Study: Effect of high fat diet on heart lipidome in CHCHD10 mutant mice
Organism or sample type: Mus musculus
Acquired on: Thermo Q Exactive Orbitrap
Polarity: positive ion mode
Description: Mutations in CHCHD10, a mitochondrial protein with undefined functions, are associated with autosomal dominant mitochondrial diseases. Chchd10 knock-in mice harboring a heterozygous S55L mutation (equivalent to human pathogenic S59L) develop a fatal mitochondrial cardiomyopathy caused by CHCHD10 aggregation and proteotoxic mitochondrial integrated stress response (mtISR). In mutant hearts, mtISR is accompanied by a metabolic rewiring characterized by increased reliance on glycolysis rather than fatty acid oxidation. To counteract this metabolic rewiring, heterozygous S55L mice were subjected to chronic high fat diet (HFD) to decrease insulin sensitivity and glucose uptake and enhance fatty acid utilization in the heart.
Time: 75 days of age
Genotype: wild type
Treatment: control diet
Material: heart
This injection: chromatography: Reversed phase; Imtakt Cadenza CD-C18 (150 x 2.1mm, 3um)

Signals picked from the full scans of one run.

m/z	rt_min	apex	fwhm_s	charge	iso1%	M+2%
1051.575	5.22	1.2e7	7	1	59	24
1093.622	5.22	8.6e6	7	1	57	23
566.320	5.24	1.8e7	10	1	31	-
548.273	5.24	1.3e7	16	1	26	6
385.273	5.24	1.0e7	8	1	27	-
596.333	5.24	7.9e6	8	1	32	9
582.294	5.26	9.3e6	10	1	31	9
494.323	5.28	3.9e7	13	1	26	5
424.341	5.32	7.5e6	8	1	33	6
520.339	5.35	2.7e8	8	1	30	5
442.351	5.35	4.0e7	13	1	29	-
542.320	5.35	1.6e7	8	1	28	-
558.294	5.35	8.4e6	8	1	31	-
570.354	5.39	6.2e7	7	1	33	6
610.349	5.41	7.1e6	7	1	32	7
502.292	5.43	3.5e7	7	1	29	5
520.339	5.55	4.0e8	8	1	29	5
542.321	5.55	3.6e7	8	1	29	-
558.294	5.55	1.3e7	8	1	28	7
478.292	5.55	6.6e6	7	-	-	-
1039.670	5.55	6.4e6	6	1	68	18
482.323	5.63	7.0e6	8	1	24	5
546.354	5.68	2.9e7	7	1	33	6
570.354	5.70	1.3e8	7	1	34	7
592.336	5.70	1.2e7	7	1	33	7
478.292	5.72	1.2e7	7	1	28	5
596.370	5.74	6.8e6	7	1	39	7
424.341	5.78	1.9e7	8	1	27	4
485.287	5.78	7.4e6	8	1	25	4
467.276	5.78	7.0e6	8	1	25	4
313.273	5.78	6.3e6	8	1	21	2
400.341	5.86	4.7e7	8	1	25	2
528.308	5.88	2.2e7	8	1	29	6
372.346	5.88	7.3e6	7	1	25	4
496.339	5.92	1.4e8	7	1	28	4
518.321	5.92	1.3e7	7	1	29	-
426.357	6.00	1.3e8	7	1	27	4
572.370	6.00	2.0e7	8	1	36	7
544.337	6.08	3.1e7	7	1	31	-
529.398	6.08	2.1e7	7	-	-	-
